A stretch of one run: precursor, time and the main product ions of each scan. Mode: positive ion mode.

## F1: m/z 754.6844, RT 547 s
88.112 (331)
100.117 (15)
754.685 (999)

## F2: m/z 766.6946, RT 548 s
100.113 (61)
102.126 (66)
107.972 (51)
580.552 (103)
581.546 (493)
681.591 (96)
681.625 (999)
707.523 (49)
766.699 (549)

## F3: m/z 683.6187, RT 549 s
579.542 (999)

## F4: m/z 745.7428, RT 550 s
88.077 (394)
88.087 (61)
88.114 (999)

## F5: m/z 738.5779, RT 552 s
80.947 (37)
680.578 (25)
680.609 (150)
680.657 (87)
738.582 (999)

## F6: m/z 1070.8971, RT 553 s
413.266 (999)
680.620 (971)
1070.898 (880)

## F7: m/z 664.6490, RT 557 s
384.142 (15)
439.209 (59)
440.202 (27)
495.268 (29)
496.264 (60)
496.283 (17)
551.324 (21)
552.331 (92)
563.401 (58)
577.432 (25)
607.388 (40)
608.398 (78)
629.542 (132)
664.647 (999)

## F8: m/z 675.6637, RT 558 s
360.354 (144)
640.629 (999)
675.666 (176)

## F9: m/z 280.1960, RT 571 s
98.975 (999)
99.978 (210)
149.025 (458)
150.028 (297)
158.998 (876)
159.035 (876)
159.998 (447)
160.036 (865)
201.045 (219)
201.919 (188)
202.053 (517)
219.056 (261)
220.094 (687)
238.158 (323)

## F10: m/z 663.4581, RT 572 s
88.114 (21)
102.129 (17)
327.079 (80)
439.198 (58)
439.216 (23)
495.272 (234)
551.323 (169)
562.399 (177)
576.416 (160)
576.441 (20)
607.387 (109)
607.420 (75)
663.451 (999)

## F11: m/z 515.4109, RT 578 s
88.113 (724)
143.007 (263)
295.164 (568)
329.212 (999)

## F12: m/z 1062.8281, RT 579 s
100.113 (44)
291.225 (21)
963.716 (128)
963.745 (98)
964.610 (23)
1062.831 (999)

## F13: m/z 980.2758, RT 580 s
221.084 (27)
281.052 (69)
295.101 (12)
341.015 (44)
355.069 (95)
415.019 (11)
429.092 (109)
503.107 (64)
577.129 (26)
651.152 (21)
963.241 (14)
963.267 (14)
963.729 (154)
980.280 (999)

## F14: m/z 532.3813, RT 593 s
329.212 (246)
515.361 (171)
515.414 (999)
532.388 (451)

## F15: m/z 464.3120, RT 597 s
74.098 (972)
88.112 (222)
102.126 (212)
143.162 (63)
343.011 (583)
447.118 (999)

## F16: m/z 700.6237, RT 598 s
143.015 (164)
413.307 (287)
441.318 (41)
580.544 (656)
602.515 (957)
683.601 (999)
700.622 (819)

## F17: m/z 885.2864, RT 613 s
579.821 (27)
580.830 (317)
581.836 (190)
582.836 (20)
611.880 (18)
612.888 (149)
613.892 (79)
885.292 (999)

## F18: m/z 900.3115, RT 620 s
594.858 (31)
595.847 (235)
596.857 (217)
597.866 (101)
611.877 (135)
612.886 (153)
613.885 (30)
613.907 (36)
900.311 (999)

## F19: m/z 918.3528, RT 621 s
612.884 (111)
613.890 (999)
614.893 (98)
918.349 (906)

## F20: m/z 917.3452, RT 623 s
611.879 (88)
612.885 (913)
613.892 (535)
614.894 (47)
917.344 (999)

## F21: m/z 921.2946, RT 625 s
611.882 (7)
612.891 (7)
613.891 (30)
614.891 (101)
615.898 (128)
616.900 (91)
633.861 (8)
921.297 (999)

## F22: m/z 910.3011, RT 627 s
605.839 (157)
606.847 (174)
607.852 (149)
607.882 (30)
608.856 (123)
609.862 (121)
610.871 (135)
610.902 (25)
611.873 (53)
611.897 (29)
612.884 (52)
613.889 (28)
907.378 (28)
910.301 (999)

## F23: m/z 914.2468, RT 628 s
608.860 (176)
609.866 (985)
610.874 (999)
611.879 (743)
612.887 (424)
613.895 (198)

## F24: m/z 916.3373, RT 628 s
610.874 (46)
611.879 (443)
612.885 (403)
613.893 (151)
614.891 (20)
916.337 (999)

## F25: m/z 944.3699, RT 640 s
607.854 (54)
608.864 (45)
609.871 (85)
610.878 (56)
611.864 (33)
612.899 (38)
639.911 (103)
640.920 (125)
641.918 (147)
642.906 (31)
642.936 (87)
643.932 (68)
644.950 (99)
944.371 (999)

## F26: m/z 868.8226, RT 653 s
579.535 (326)
580.539 (954)
581.542 (999)
868.824 (938)

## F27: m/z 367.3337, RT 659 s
88.114 (163)
263.016 (209)
263.033 (42)
279.095 (194)
280.093 (366)
367.337 (999)

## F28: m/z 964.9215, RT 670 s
88.113 (111)
291.228 (43)
882.722 (101)
882.758 (25)
947.808 (52)
964.932 (999)

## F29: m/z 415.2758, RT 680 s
88.114 (115)
89.114 (35)
102.131 (74)
251.912 (29)
330.038 (22)
336.994 (17)
355.001 (277)
357.156 (46)
371.042 (94)
379.907 (24)
379.922 (54)
396.941 (49)
415.273 (999)

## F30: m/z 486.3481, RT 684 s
88.110 (369)
322.004 (151)
413.264 (999)
486.345 (402)

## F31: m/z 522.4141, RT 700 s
88.111 (48)
132.138 (999)
145.050 (62)
163.065 (65)
522.416 (350)

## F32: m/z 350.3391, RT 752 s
88.111 (53)
98.980 (47)
176.988 (75)
208.147 (41)
220.998 (56)
254.987 (60)
266.123 (137)
287.892 (143)
297.914 (170)
315.937 (100)
332.945 (51)
332.983 (137)
333.006 (137)
350.344 (999)

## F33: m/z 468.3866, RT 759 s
283.173 (263)
451.361 (32)
468.390 (999)

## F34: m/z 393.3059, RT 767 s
113.135 (110)
149.024 (904)
150.027 (999)
151.028 (899)
167.033 (170)
168.039 (353)
169.036 (171)
272.947 (356)
281.169 (220)
297.918 (340)
315.918 (200)
315.933 (200)
332.953 (274)
333.005 (205)

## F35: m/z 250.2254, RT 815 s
88.112 (74)
124.087 (29)
208.182 (342)
250.227 (999)

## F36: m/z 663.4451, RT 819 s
102.132 (19)
383.143 (56)
495.272 (149)
551.327 (101)
562.409 (170)
576.418 (230)
607.381 (71)
607.404 (71)
663.452 (999)

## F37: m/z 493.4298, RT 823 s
102.129 (999)
103.131 (264)
476.304 (55)

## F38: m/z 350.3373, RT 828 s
98.985 (61)
254.991 (42)
287.902 (104)
297.916 (181)
315.926 (163)
332.951 (96)
332.995 (48)
350.342 (999)

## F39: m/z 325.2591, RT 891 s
88.113 (663)
142.944 (153)
220.970 (572)
223.110 (383)
238.163 (594)
242.182 (999)
264.997 (209)

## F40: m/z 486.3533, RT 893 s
88.117 (476)
260.014 (82)
269.110 (999)
365.950 (194)
400.941 (305)
425.955 (314)

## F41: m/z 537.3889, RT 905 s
281.053 (22)
537.396 (999)

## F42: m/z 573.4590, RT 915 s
453.174 (79)
573.463 (999)

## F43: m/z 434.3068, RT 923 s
88.117 (41)
296.915 (488)
356.936 (988)
373.965 (843)
434.312 (999)

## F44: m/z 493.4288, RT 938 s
102.129 (999)
103.133 (289)

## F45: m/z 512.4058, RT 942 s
133.086 (87)
327.199 (999)
495.381 (698)

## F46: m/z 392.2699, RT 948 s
113.133 (41)
149.024 (999)
150.027 (562)
167.034 (177)
168.036 (114)
262.151 (67)
271.940 (143)
279.161 (117)
280.165 (154)
286.894 (41)
296.913 (108)
314.925 (82)
331.956 (103)
347.998 (51)

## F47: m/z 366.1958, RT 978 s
88.113 (999)
107.969 (41)
201.049 (168)
279.097 (988)

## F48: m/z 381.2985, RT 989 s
102.130 (80)
238.930 (122)
260.959 (999)
320.946 (47)
363.000 (150)
381.301 (977)

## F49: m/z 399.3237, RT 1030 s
256.965 (356)
338.966 (999)
399.327 (42)

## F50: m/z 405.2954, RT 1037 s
88.118 (104)
241.027 (514)
256.959 (884)
327.962 (999)
360.992 (839)

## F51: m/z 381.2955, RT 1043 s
260.958 (684)
320.950 (158)
381.296 (999)

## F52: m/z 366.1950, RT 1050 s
88.113 (307)
279.093 (999)

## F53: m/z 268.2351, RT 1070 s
85.042 (105)
125.109 (255)
126.094 (320)
143.155 (999)
149.028 (93)
152.102 (94)
167.162 (294)
209.164 (329)
251.189 (541)

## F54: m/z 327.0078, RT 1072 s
98.981 (353)
174.991 (365)
204.944 (113)
251.001 (999)
327.011 (855)

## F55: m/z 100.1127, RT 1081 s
53.042 (38)
55.057 (937)
83.087 (847)
100.114 (999)

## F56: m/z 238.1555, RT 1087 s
88.115 (160)
155.080 (85)
196.142 (48)
221.143 (203)
221.160 (203)
238.158 (999)

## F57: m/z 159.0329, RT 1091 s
54.988 (110)
71.956 (84)
98.976 (999)
159.034 (156)

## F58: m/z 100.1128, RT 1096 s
55.058 (772)
83.087 (822)
100.114 (999)

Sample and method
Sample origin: Rattus norvegicus
Sample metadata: method: positive mode; run type: standard; material: lipid standards
Data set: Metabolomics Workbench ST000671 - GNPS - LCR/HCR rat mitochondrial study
